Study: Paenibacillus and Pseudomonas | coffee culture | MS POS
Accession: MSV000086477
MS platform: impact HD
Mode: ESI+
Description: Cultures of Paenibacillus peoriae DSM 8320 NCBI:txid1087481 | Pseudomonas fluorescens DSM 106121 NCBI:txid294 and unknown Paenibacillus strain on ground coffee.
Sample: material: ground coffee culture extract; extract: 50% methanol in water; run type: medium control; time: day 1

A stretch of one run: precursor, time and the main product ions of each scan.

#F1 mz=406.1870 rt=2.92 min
83.9956 <7>
86.0480 <17>
120.0396 <9>
132.0629 <7>
136.0378 <100>
137.0403 <12>
149.0338 <4>
153.0318 <4>
163.0056 <4>
188.0419 <3>
195.0583 <7>
202.0583 <9>
242.0585 <3>
247.0847 <29>
248.0887 <8>
404.1593 <7>
404.1995 <6>

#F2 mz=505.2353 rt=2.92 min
86.0471 <9>
98.0510 <7>
110.0283 <9>
120.0398 <7>
136.0360 <9>
136.9855 <8>
137.0212 <15>
147.0078 <43>
150.0556 <11>
161.0258 <9>
163.0051 <19>
195.0588 <12>
293.1360 <16>
311.1475 <9>
326.1956 <13>
329.1605 <38>
330.1617 <7>
347.1710 <47>
502.2030 <19>
503.1985 <18>
503.2781 <10>
505.2367 <100>

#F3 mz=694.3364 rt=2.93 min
86.0476 <15>
110.0277 <91>
155.0582 <59>
156.0419 <73>
157.0448 <8>
159.0580 <100>
160.0599 <9>
163.0048 <34>
195.0596 <10>
240.0729 <12>
296.1339 <9>
324.1303 <17>
325.1143 <12>
341.1579 <12>
342.1422 <25>
353.1681 <13>
649.3123 <10>
691.2759 <13>
691.3425 <14>
692.2521 <18>
692.2822 <17>
694.3353 <79>

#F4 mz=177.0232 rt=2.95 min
88.9913 <34>
91.0078 <22>
108.0009 <19>
117.0154 <19>
118.0235 <20>
120.0399 <28>
121.0354 <26>
122.0187 <29>
130.0247 <22>
132.0061 <26>
132.0431 <44>
133.0131 <100>
134.0215 <75>
137.0226 <36>
146.0226 <34>
147.0296 <30>
147.0561 <23>
148.0393 <97>
149.0262 <20>
150.0190 <34>
160.0414 <45>
161.0471 <19>

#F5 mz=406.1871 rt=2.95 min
84.0320 <12>
86.0473 <27>
108.0012 <12>
110.0262 <13>
120.0388 <34>
121.0391 <20>
136.0378 <100>
137.0250 <16>
149.0325 <20>
150.0574 <19>
166.0527 <12>
172.0441 <12>
176.0400 <15>
178.0531 <14>
195.0586 <31>
202.0578 <14>
226.0970 <12>
231.0968 <18>
234.1370 <13>
247.0835 <27>
404.1526 <45>
404.1734 <49>

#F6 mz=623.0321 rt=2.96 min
110.0278 <6>
163.0052 <8>
177.0227 <6>
195.0570 <4>
289.9239 <6>
331.9387 <10>
351.9477 <6>
393.9582 <18>
413.9677 <10>
415.9627 <11>
455.9787 <18>
457.9776 <6>
475.9890 <17>
477.9836 <34>
540.0036 <94>
541.0100 <9>
558.0147 <27>
559.0175 <4>
620.2235 <13>
620.2635 <11>
621.2480 <12>
623.0324 <100>

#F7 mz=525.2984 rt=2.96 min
86.0473 <37>
110.0281 <92>
120.0404 <12>
136.0372 <8>
138.0280 <8>
158.0826 <18>
163.0056 <12>
177.0240 <8>
181.0771 <9>
188.0406 <10>
195.0579 <8>
209.0772 <16>
227.0893 <100>
228.0907 <14>
251.1246 <7>
436.2484 <9>
522.1769 <18>
522.2090 <20>
522.2930 <7>
523.1998 <22>
523.2474 <15>
525.2971 <30>

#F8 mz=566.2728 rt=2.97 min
110.0281 <85>
111.0312 <5>
130.0256 <5>
132.0414 <6>
155.0580 <33>
156.0421 <86>
157.0447 <7>
159.0576 <100>
160.0605 <10>
170.0273 <4>
187.0567 <7>
197.1003 <11>
279.1053 <4>
296.1345 <5>
324.1302 <8>
325.1152 <11>
341.1581 <4>
342.1429 <13>
520.2629 <14>
521.2664 <5>
548.2584 <6>
566.2727 <33>

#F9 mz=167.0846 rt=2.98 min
95.0122 <9>
103.0092 <7>
109.0082 <19>
109.0326 <38>
110.0169 <11>
110.0404 <6>
111.0141 <10>
118.0236 <5>
120.0388 <10>
121.0332 <8>
123.0178 <7>
124.0261 <9>
125.0317 <15>
133.0134 <20>
134.0148 <5>
137.0334 <100>
138.0409 <57>
148.0399 <22>
149.0445 <7>
149.0629 <5>
152.0591 <35>
167.0868 <13>

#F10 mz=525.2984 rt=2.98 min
86.0471 <28>
110.0279 <100>
120.0396 <19>
136.0369 <15>
156.0410 <13>
158.0829 <23>
163.0048 <28>
176.0412 <14>
195.0571 <23>
209.0755 <18>
211.1186 <13>
214.0821 <24>
227.0899 <77>
329.1587 <14>
334.0910 <33>
350.0903 <15>
366.1213 <14>
522.1762 <42>
522.2983 <14>
523.1943 <41>
523.2416 <25>
525.2936 <28>

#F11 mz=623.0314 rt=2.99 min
110.0276 <7>
136.0371 <6>
163.0067 <9>
289.9232 <5>
331.9378 <10>
351.9452 <6>
393.9606 <20>
413.9663 <10>
415.9642 <13>
455.9798 <15>
457.9772 <5>
475.9890 <20>
477.9821 <35>
540.0024 <96>
541.0064 <11>
558.0140 <33>
620.2228 <11>
620.3122 <8>
621.2136 <9>
621.2636 <13>
621.3119 <7>
623.0319 <100>

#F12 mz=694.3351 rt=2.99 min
86.0481 <20>
110.0283 <80>
136.0354 <16>
155.0577 <52>
156.0419 <95>
159.0580 <100>
163.0045 <48>
177.0261 <15>
187.0549 <12>
195.0591 <16>
240.0729 <36>
296.1340 <16>
324.1269 <12>
342.1427 <12>
353.1689 <15>
648.3273 <16>
676.3279 <14>
691.2720 <29>
691.3267 <43>
692.2415 <47>
692.3636 <24>
694.3373 <97>

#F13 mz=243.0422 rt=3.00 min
98.9298 <100>
116.9439 <28>
144.0450 <19>
148.0401 <17>
160.0431 <32>
168.0460 <19>
172.0412 <19>
173.0368 <17>
186.0598 <27>
196.0466 <59>
197.0500 <19>
198.0567 <19>
199.0664 <23>
200.0398 <18>
200.0758 <21>
212.0431 <17>
214.0580 <17>
216.0750 <21>
226.0600 <26>
227.0681 <20>
241.0722 <17>
241.1125 <24>

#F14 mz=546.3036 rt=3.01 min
84.0322 <3>
86.0480 <2>
110.0277 <2>
120.0397 <4>
138.0289 <2>
147.0083 <4>
163.0070 <7>
177.0225 <4>
190.0584 <2>
195.0589 <56>
196.0609 <6>
295.1485 <3>
313.1624 <5>
314.1689 <2>
366.2300 <35>
367.2321 <7>
384.2415 <24>
385.2458 <8>
543.2308 <4>
544.1989 <8>
544.2687 <5>
546.3038 <100>

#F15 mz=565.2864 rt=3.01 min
86.0479 <9>
110.0278 <82>
111.0317 <8>
132.0437 <7>
155.0583 <36>
156.0423 <87>
159.0575 <100>
160.0614 <11>
163.0050 <8>
177.0232 <7>
197.1000 <9>
296.1339 <8>
324.1294 <10>
325.1142 <11>
342.1430 <12>
520.2666 <12>
548.2555 <7>
562.2103 <10>
562.2411 <10>
562.3077 <6>
563.2392 <13>
565.2872 <34>

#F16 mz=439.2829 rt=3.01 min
70.0119 <22>
80.9844 <16>
86.0484 <30>
98.0140 <9>
116.0284 <19>
120.0403 <22>
136.0371 <14>
137.0214 <12>
163.0067 <17>
177.0237 <26>
183.1192 <100>
188.0432 <13>
195.0585 <28>
205.0603 <10>
211.1170 <70>
229.1303 <47>
324.2094 <11>
326.1946 <22>
422.1425 <10>
436.1740 <14>
437.1644 <28>
437.2003 <32>

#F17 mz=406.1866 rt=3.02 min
80.9836 <18>
86.0479 <16>
98.0503 <12>
120.0406 <22>
132.0633 <13>
136.0375 <100>
137.0390 <11>
150.0552 <45>
160.0427 <10>
163.0063 <20>
166.0900 <8>
177.0229 <16>
195.0585 <19>
202.0615 <14>
242.0912 <9>
244.0733 <9>
247.0851 <29>
263.1524 <12>
364.1429 <9>
386.1494 <9>
404.1666 <42>
404.2405 <22>

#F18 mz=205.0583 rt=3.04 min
108.0013 <10>
115.0119 <38>
116.0199 <34>
117.0276 <33>
122.0196 <11>
136.0370 <14>
141.0322 <23>
144.0202 <32>
145.0281 <54>
146.0256 <18>
147.0086 <12>
147.0308 <11>
159.0229 <11>
159.0504 <12>
160.0432 <20>
162.0328 <33>
163.0414 <39>
176.0392 <12>
178.0547 <60>
187.0554 <23>
190.0332 <23>
205.0582 <100>

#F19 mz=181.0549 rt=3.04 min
82.9996 <29>
91.0071 <10>
94.0177 <8>
96.9820 <7>
111.0012 <96>
112.0045 <8>
120.0375 <8>
121.0350 <28>
122.0428 <17>
133.0367 <10>
135.0041 <12>
135.0520 <25>
136.0610 <9>
137.0422 <8>
138.0173 <9>
139.0014 <100>
139.0371 <15>
140.0041 <10>
144.0444 <8>
150.0188 <8>
162.0555 <10>
181.0544 <45>

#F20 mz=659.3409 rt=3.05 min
70.0123 <16>
86.0480 <15>
110.0294 <15>
120.0392 <25>
136.0360 <11>
141.0652 <25>
163.0063 <34>
169.0655 <49>
177.0260 <17>
199.0805 <19>
227.0775 <47>
229.0929 <26>
245.1051 <14>
247.1057 <12>
316.1492 <16>
344.1674 <100>
345.1716 <24>
491.2440 <18>
656.2662 <32>
656.2958 <31>
657.2579 <33>
659.3422 <40>

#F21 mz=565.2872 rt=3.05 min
86.0480 <7>
110.0281 <71>
111.0309 <7>
155.0573 <22>
156.0426 <88>
157.0455 <7>
159.0574 <100>
160.0628 <11>
163.0063 <13>
181.1398 <8>
187.0571 <7>
197.1005 <10>
324.1306 <9>
325.1141 <14>
342.1412 <13>
520.2635 <15>
562.2012 <8>
562.2429 <11>
562.2849 <7>
562.3151 <7>
563.2279 <17>
565.2829 <24>

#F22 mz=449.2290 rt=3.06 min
80.9831 <19>
86.0502 <30>
95.9988 <17>
110.0293 <31>
136.0374 <20>
137.0219 <20>
147.0083 <23>
148.0400 <16>
163.0051 <40>
177.0261 <20>
195.0566 <27>
197.1004 <18>
227.0493 <22>
246.0948 <22>
255.0427 <88>
256.0472 <24>
265.0906 <20>
378.1880 <53>
446.1602 <24>
446.2366 <16>
447.1864 <52>
449.2282 <100>

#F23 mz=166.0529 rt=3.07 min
81.0081 <4>
94.0195 <4>
95.9983 <3>
104.0057 <5>
105.0122 <8>
108.0046 <3>
109.0081 <21>
120.0033 <5>
124.0352 <21>
133.0135 <43>
134.0172 <5>
147.0311 <4>
148.0397 <100>
149.0420 <9>
151.0281 <7>
151.0525 <3>
166.0532 <23>

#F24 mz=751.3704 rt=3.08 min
136.0360 <23>
163.0047 <27>
166.0533 <27>
169.1019 <15>
195.0579 <14>
197.1000 <25>
209.0646 <15>
233.1042 <25>
261.1015 <53>
263.1177 <94>
264.1202 <15>
326.1552 <59>
360.1784 <19>
374.1566 <15>
461.2341 <18>
489.2299 <100>
490.2332 <35>
748.2645 <26>
748.3415 <21>
749.3370 <21>
749.3824 <24>
751.3691 <91>

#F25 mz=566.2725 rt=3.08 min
86.0469 <12>
110.0281 <75>
120.0394 <15>
136.0365 <15>
155.0577 <34>
156.0419 <83>
159.0575 <100>
160.0606 <12>
163.0058 <21>
192.0707 <11>
195.0558 <9>
197.0996 <10>
325.1137 <12>
342.1397 <12>
520.2617 <22>
521.2664 <9>
563.2089 <18>
563.2483 <22>
563.3016 <12>
564.2332 <32>
564.3380 <20>
566.2693 <46>

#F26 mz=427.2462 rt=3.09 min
86.0477 <100>
137.0221 <20>
148.0377 <16>
157.0982 <24>
163.0054 <25>
163.0427 <15>
166.0534 <18>
183.1207 <16>
185.0983 <30>
195.0594 <55>
197.0990 <63>
203.1104 <36>
216.0955 <26>
229.0788 <16>
267.1277 <40>
268.1270 <19>
313.1365 <41>
408.1376 <17>
411.1505 <17>
424.2002 <23>
425.1627 <71>
425.1966 <42>

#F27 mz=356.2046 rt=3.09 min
80.9836 <19>
86.0482 <65>
137.0217 <17>
148.0385 <18>
150.0556 <20>
163.0047 <24>
188.0415 <19>
190.0551 <18>
197.0990 <39>
202.0565 <20>
216.0753 <21>
244.0809 <17>
294.1027 <17>
296.1079 <26>
310.0974 <18>
312.1071 <27>
331.1497 <47>
336.1111 <26>
338.0901 <19>
338.1226 <18>
354.1215 <73>
354.1570 <100>

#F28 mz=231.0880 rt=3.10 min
108.0244 <3>
121.0352 <33>
122.0393 <4>
144.0434 <4>
146.0248 <3>
158.0274 <3>
160.0410 <5>
163.0048 <5>
174.0595 <4>
186.0610 <6>
187.0621 <5>
188.0417 <3>
188.0737 <4>
190.0561 <4>
199.0575 <17>
214.0593 <6>
215.0550 <100>
216.0629 <50>
217.0665 <6>
229.0705 <4>
229.1101 <5>
231.0889 <50>

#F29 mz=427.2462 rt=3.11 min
86.0480 <100>
110.0283 <19>
120.0390 <24>
122.0206 <22>
137.0220 <20>
152.0726 <16>
155.0474 <18>
157.0995 <57>
163.0052 <28>
177.0249 <24>
183.1183 <16>
185.0983 <36>
195.0601 <51>
197.0973 <35>
202.0604 <23>
231.0864 <19>
267.1319 <25>
281.1250 <17>
313.1387 <20>
410.1506 <18>
425.1676 <51>
425.2344 <32>

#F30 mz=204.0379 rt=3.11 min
103.0096 <15>
118.0231 <50>
120.0384 <14>
130.0258 <45>
132.0417 <21>
133.0130 <64>
144.0418 <16>
145.0384 <18>
146.0244 <26>
147.0310 <19>
148.0397 <100>
158.0255 <86>
159.0312 <21>
160.0404 <24>
161.0270 <14>
161.0466 <15>
175.0300 <19>
176.0397 <58>
178.0543 <54>
188.0418 <14>
202.0588 <21>
204.0376 <91>

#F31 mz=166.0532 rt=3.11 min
79.9990 <13>
94.0174 <7>
103.0095 <7>
104.0037 <11>
105.0122 <10>
106.0182 <8>
109.0084 <12>
109.0341 <9>
110.0188 <7>
120.0399 <16>
121.0367 <10>
122.0200 <8>
123.0276 <14>
124.0362 <16>
125.0343 <8>
133.0138 <50>
134.0197 <8>
147.0321 <12>
148.0397 <100>
151.0304 <12>
151.0478 <8>
166.0524 <39>

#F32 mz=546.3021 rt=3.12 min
84.0315 <5>
86.0471 <6>
98.0503 <4>
110.0285 <5>
120.0401 <6>
136.0361 <6>
147.0104 <4>
163.0056 <10>
177.0235 <5>
195.0568 <8>
223.0864 <4>
231.0873 <4>
295.1484 <4>
313.1644 <12>
362.1584 <4>
366.2310 <28>
367.2374 <4>
384.2425 <27>
385.2460 <7>
543.2274 <8>
544.2159 <14>
546.3027 <100>

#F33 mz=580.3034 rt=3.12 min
86.0480 <19>
110.0266 <12>
159.0581 <12>
163.0064 <17>
170.0592 <17>
183.0825 <45>
197.0998 <100>
198.1019 <14>
211.0820 <25>
225.0984 <59>
228.1089 <23>
296.1766 <12>
339.1514 <13>
407.2186 <49>
408.2210 <13>
452.2422 <56>
453.2456 <19>
563.2792 <12>
577.2620 <15>
578.2073 <28>
578.2389 <27>
578.3248 <13>

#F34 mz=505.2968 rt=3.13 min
70.0124 <8>
80.9836 <5>
86.0478 <4>
141.0279 <9>
152.0716 <56>
153.0752 <7>
155.0466 <6>
180.0710 <33>
181.0739 <5>
183.1188 <8>
189.0234 <4>
195.0583 <5>
209.1019 <9>
211.1176 <4>
240.1473 <4>
328.2061 <4>
360.2134 <4>
406.2234 <12>
407.2274 <3>
502.1858 <4>
503.2136 <5>
505.2969 <100>

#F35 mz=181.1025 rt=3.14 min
94.0182 <8>
95.0134 <10>
98.9295 <6>
109.0322 <23>
110.0398 <8>
111.0023 <4>
111.0477 <11>
120.9877 <5>
121.0349 <6>
122.0451 <4>
125.0308 <5>
135.0546 <4>
136.0398 <4>
137.0328 <11>
138.0412 <100>
139.0008 <7>
139.0482 <62>
140.0505 <7>
141.0199 <4>
146.0235 <4>
150.0537 <4>
181.1025 <21>

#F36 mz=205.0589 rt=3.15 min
115.0120 <24>
117.0158 <22>
118.0239 <56>
122.0199 <24>
130.0272 <17>
132.0418 <100>
133.0143 <21>
133.0402 <18>
134.0200 <25>
144.0427 <44>
145.0279 <26>
146.0241 <38>
147.0297 <29>
148.0402 <44>
158.0261 <20>
160.0404 <33>
161.0481 <24>
176.0768 <34>
178.0555 <42>
188.0404 <28>
192.0130 <33>
205.0595 <38>

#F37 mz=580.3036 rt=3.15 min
86.0479 <25>
110.0274 <18>
120.0402 <20>
136.0358 <13>
159.0581 <23>
163.0055 <23>
170.0616 <28>
183.0829 <42>
195.0594 <18>
195.1568 <15>
197.1001 <100>
198.1031 <17>
211.0813 <16>
225.0983 <64>
228.1105 <23>
407.2197 <58>
452.2433 <43>
577.2101 <22>
577.2474 <27>
578.2326 <38>
578.2715 <30>
578.3342 <15>

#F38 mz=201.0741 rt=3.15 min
98.9295 <100>
116.9438 <41>
118.0229 <15>
120.0357 <16>
122.0192 <25>
132.0413 <64>
133.0142 <23>
134.9569 <16>
144.0413 <24>
145.0374 <16>
146.0230 <23>
147.0328 <16>
148.0404 <18>
156.0449 <19>
157.0398 <18>
158.0292 <27>
159.0322 <17>
160.0409 <24>
161.0485 <16>
172.0439 <16>
173.0760 <19>
201.0779 <30>

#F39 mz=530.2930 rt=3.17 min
70.0118 <12>
110.0282 <6>
120.0397 <16>
127.0469 <30>
137.0237 <6>
155.0464 <48>
156.0484 <6>
163.0063 <19>
177.0225 <22>
178.0262 <5>
183.1193 <6>
195.0580 <9>
214.0821 <8>
229.1302 <100>
230.1329 <9>
284.1186 <9>
302.1319 <6>
376.2116 <5>
527.2089 <10>
527.2644 <6>
528.2068 <21>
530.2936 <6>

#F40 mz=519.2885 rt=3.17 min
110.0274 <17>
120.0395 <100>
121.0423 <8>
130.0245 <7>
152.0727 <14>
156.0418 <11>
163.0060 <25>
165.0692 <20>
180.0712 <15>
195.0580 <13>
197.0993 <9>
227.0896 <11>
243.1068 <8>
261.1002 <23>
276.1161 <19>
277.0996 <9>
278.1290 <8>
410.2198 <8>
516.2013 <21>
517.2078 <22>
517.2252 <22>
517.2799 <8>

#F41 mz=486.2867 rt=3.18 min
86.0475 <100>
110.0269 <56>
120.0403 <42>
128.1043 <32>
131.0790 <24>
132.0635 <37>
152.0726 <46>
156.0413 <37>
163.0062 <48>
180.0754 <23>
183.1199 <32>
195.0583 <86>
197.0992 <32>
227.1152 <37>
230.1116 <34>
242.1279 <80>
243.1132 <47>
261.1033 <28>
483.1744 <26>
483.2096 <62>
484.1919 <94>
484.2499 <46>

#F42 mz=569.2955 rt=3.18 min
70.0127 <11>
86.0481 <8>
110.0276 <14>
120.0395 <11>
136.0388 <9>
137.0212 <6>
152.0721 <29>
156.0417 <11>
159.0571 <7>
163.0049 <13>
180.0720 <19>
183.1177 <9>
195.0577 <13>
211.1177 <8>
216.0977 <25>
259.0872 <10>
328.2065 <14>
456.2072 <13>
566.2459 <15>
567.2316 <20>
567.2733 <17>
569.2941 <100>

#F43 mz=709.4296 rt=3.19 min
86.0486 <35>
110.0280 <41>
120.0403 <31>
136.0391 <36>
159.0573 <21>
163.0058 <80>
177.0242 <29>
183.1176 <69>
184.0793 <34>
191.0413 <54>
195.0606 <32>
211.1171 <73>
269.0996 <36>
284.1124 <26>
310.1938 <27>
311.1520 <20>
368.1776 <23>
387.2153 <29>
550.3279 <25>
706.2862 <83>
707.2772 <100>
709.4236 <71>

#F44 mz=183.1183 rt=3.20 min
72.0287 <18>
98.9286 <5>
109.0323 <13>
111.0492 <4>
119.0186 <3>
123.0142 <13>
124.0223 <6>
137.0329 <100>
138.0391 <30>
139.0483 <21>
151.0501 <19>
152.0587 <35>
153.0635 <7>
181.1015 <7>

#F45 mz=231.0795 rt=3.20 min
146.0242 <32>
147.0319 <20>
159.0600 <23>
160.0419 <23>
172.0437 <27>
173.0286 <20>
174.0571 <40>
175.0416 <28>
186.0598 <38>
187.0649 <30>
188.0472 <34>
189.0516 <20>
189.0707 <26>
190.0535 <33>
202.0573 <25>
214.0547 <26>
215.0546 <71>
216.0542 <62>
229.0224 <27>
229.0753 <22>
229.1100 <20>
231.0814 <100>

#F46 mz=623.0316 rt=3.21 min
110.0280 <5>
120.0387 <5>
163.0058 <6>
331.9390 <8>
351.9485 <7>
353.9427 <5>
393.9607 <21>
413.9677 <10>
415.9625 <13>
455.9799 <16>
457.9745 <5>
475.9859 <18>
477.9826 <34>
478.9853 <5>
540.0040 <94>
541.0056 <7>
558.0159 <28>
620.2170 <12>
620.2599 <10>
621.2401 <12>
621.3450 <7>
623.0319 <100>

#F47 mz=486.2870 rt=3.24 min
86.0483 <100>
101.0249 <24>
110.0280 <34>
120.0401 <38>
128.1047 <21>
131.0794 <22>
136.0392 <32>
152.0708 <27>
163.0079 <27>
177.0251 <23>
195.0592 <69>
197.1014 <46>
214.0804 <40>
225.1005 <21>
227.1147 <37>
242.1254 <83>
243.1102 <69>
267.0936 <20>
483.2047 <52>
483.2476 <34>
484.1844 <66>
484.2204 <64>

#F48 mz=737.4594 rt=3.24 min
86.0477 <10>
98.0512 <58>
163.0058 <15>
181.1401 <8>
211.1539 <59>
212.1581 <8>
237.1348 <14>
239.1508 <42>
240.1549 <10>
244.1081 <7>
245.0887 <25>
338.2292 <44>
379.1508 <10>
395.2549 <26>
578.3663 <11>
606.3627 <20>
607.3636 <13>
734.3322 <18>
735.3071 <15>
735.3753 <12>
735.4287 <10>
737.4602 <100>

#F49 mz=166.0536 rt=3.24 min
91.0045 <6>
95.0038 <5>
104.0060 <6>
105.0119 <7>
107.0292 <5>
108.0003 <10>
109.0103 <8>
118.0247 <9>
120.0015 <4>
120.0399 <11>
121.0260 <5>
122.0188 <8>
124.9832 <5>
132.0066 <6>
133.0139 <100>
134.0183 <11>
134.0564 <4>
146.0227 <7>
147.0310 <5>
148.0382 <34>
164.0733 <6>
166.0542 <9>

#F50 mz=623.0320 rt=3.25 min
110.0280 <5>
120.0401 <5>
163.0052 <6>
289.9232 <5>
331.9379 <10>
351.9483 <5>
393.9587 <14>
413.9684 <9>
415.9621 <9>
455.9786 <13>
457.9755 <6>
475.9883 <14>
477.9825 <29>
540.0023 <83>
541.0051 <8>
558.0146 <34>
620.2365 <13>
620.3723 <6>
621.2416 <11>
621.2770 <10>
621.3112 <10>
623.0314 <100>

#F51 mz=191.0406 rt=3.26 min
91.0056 <23>
110.0271 <31>
119.0080 <25>
120.0167 <16>
123.0005 <15>
132.0205 <33>
132.9905 <46>
134.0217 <15>
135.0542 <15>
136.0377 <33>
138.0281 <100>
146.0241 <28>
147.0092 <16>
147.0300 <42>
148.0155 <22>
148.0380 <22>
149.0191 <15>
162.0585 <17>
164.0374 <30>
173.0751 <20>
175.0301 <15>
191.0432 <19>

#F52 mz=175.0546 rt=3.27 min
79.0039 <11>
80.9848 <9>
94.0066 <8>
95.0027 <11>
105.0011 <10>
107.0169 <19>
107.9999 <7>
118.0237 <19>
120.0383 <19>
130.0268 <21>
131.0218 <23>
132.0300 <58>
133.0130 <47>
134.0204 <19>
145.0397 <37>
146.0466 <52>
147.0325 <9>
147.0546 <52>
148.0388 <24>
158.0617 <17>
161.0467 <8>
175.0543 <100>

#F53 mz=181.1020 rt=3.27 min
91.0060 <11>
97.0289 <11>
98.9298 <12>
105.0252 <12>
106.0207 <11>
109.0308 <10>
110.0047 <32>
111.0125 <66>
116.9430 <10>
120.0407 <10>
121.0315 <11>
123.0129 <10>
123.0512 <10>
125.0315 <59>
133.0378 <14>
137.0329 <100>
138.0382 <18>
139.0489 <23>
151.0508 <27>
152.0588 <81>
166.0761 <14>
181.1013 <28>

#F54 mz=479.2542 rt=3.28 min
110.0280 <100>
120.0391 <27>
136.0374 <21>
140.1048 <12>
156.0452 <19>
157.0629 <27>
163.0048 <22>
188.0392 <11>
190.0571 <16>
192.0761 <24>
195.0579 <31>
218.0932 <11>
220.0716 <14>
225.1354 <19>
245.1008 <11>
284.1055 <12>
342.1278 <13>
461.1695 <12>
462.1548 <11>
476.1750 <32>
476.2327 <27>
477.1983 <48>

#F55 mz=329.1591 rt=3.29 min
80.9833 <16>
123.0027 <21>
137.0220 <40>
145.0635 <15>
147.0074 <40>
149.0231 <14>
150.0199 <14>
162.0553 <19>
200.0763 <17>
213.0609 <15>
249.1052 <14>
256.0803 <16>
268.0766 <23>
282.0987 <16>
284.1074 <27>
286.0894 <15>
293.1349 <18>
310.1253 <16>
312.1083 <16>
327.1240 <28>
327.1599 <32>
329.1591 <100>

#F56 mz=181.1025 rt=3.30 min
72.0289 <9>
83.0102 <9>
98.9294 <5>
105.0272 <5>
109.0316 <7>
110.0041 <8>
111.0124 <89>
121.0355 <16>
123.0144 <15>
124.0315 <5>
125.0307 <19>
133.0358 <12>
135.0501 <9>
137.0329 <100>
138.0396 <16>
139.0493 <7>
151.0513 <33>
152.0587 <58>
153.0611 <7>
162.0602 <5>
166.0778 <9>
181.1032 <17>

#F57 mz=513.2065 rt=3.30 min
70.0111 <5>
80.9844 <9>
86.0476 <10>
110.0278 <10>
120.0395 <10>
154.0518 <5>
156.0388 <6>
156.1027 <6>
163.0069 <13>
177.0238 <5>
187.0699 <5>
195.0589 <27>
203.0489 <5>
219.1247 <5>
222.0862 <5>
294.1275 <8>
356.1458 <5>
452.1628 <5>
493.1922 <7>
510.2181 <16>
511.2090 <20>
513.2047 <100>

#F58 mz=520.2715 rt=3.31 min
80.9831 <15>
86.0487 <18>
110.0257 <15>
120.0399 <100>
136.0375 <23>
152.0728 <14>
156.0425 <10>
163.0069 <24>
166.0899 <26>
177.0263 <12>
195.0593 <26>
197.0995 <11>
214.0780 <12>
242.1251 <11>
243.1130 <13>
307.0875 <11>
325.1109 <10>
408.2013 <14>
504.1609 <10>
517.1952 <32>
518.2065 <50>
518.3331 <11>

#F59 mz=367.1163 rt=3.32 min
116.9921 <5>
135.0056 <18>
144.9915 <15>
146.0238 <4>
159.0567 <3>
163.0054 <100>
164.0090 <9>
188.0412 <16>

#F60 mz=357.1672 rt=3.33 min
86.0477 <27>
95.9981 <93>
103.0105 <15>
120.0395 <100>
137.0231 <16>
146.0234 <84>
148.0394 <15>
166.0531 <27>
190.0543 <13>
195.0558 <21>
197.0979 <15>
207.0871 <15>
216.0766 <14>
220.0713 <18>
228.0762 <13>
296.1100 <14>
338.1258 <14>
342.1205 <14>
355.1119 <17>
355.1541 <31>
355.1880 <27>
357.1679 <60>

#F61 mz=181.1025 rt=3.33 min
83.0116 <21>
92.0015 <9>
95.0014 <9>
98.9291 <17>
105.0255 <8>
111.0124 <100>
112.0166 <8>
117.0269 <9>
121.0345 <12>
123.0121 <18>
124.0234 <10>
125.0311 <19>
134.9616 <9>
137.0337 <37>
137.0655 <8>
138.0417 <16>
151.0508 <18>
152.0592 <19>
153.0679 <9>
161.0261 <8>
166.0755 <8>
181.1016 <20>

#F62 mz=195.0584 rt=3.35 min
83.0110 <5>
110.0279 <22>
123.0021 <12>
138.0283 <100>
139.0316 <6>
195.0587 <33>

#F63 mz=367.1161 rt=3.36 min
80.9837 <5>
116.9912 <6>
120.0383 <8>
135.0058 <19>
136.0359 <6>
137.0215 <6>
144.9917 <19>
146.0232 <7>
159.0568 <7>
163.0054 <100>
164.0103 <13>
165.0198 <7>
188.0399 <24>
189.0266 <5>
189.0449 <6>
190.0573 <7>
195.0575 <6>
216.0733 <7>
320.1104 <5>
322.1218 <5>
365.1364 <14>
365.1698 <11>
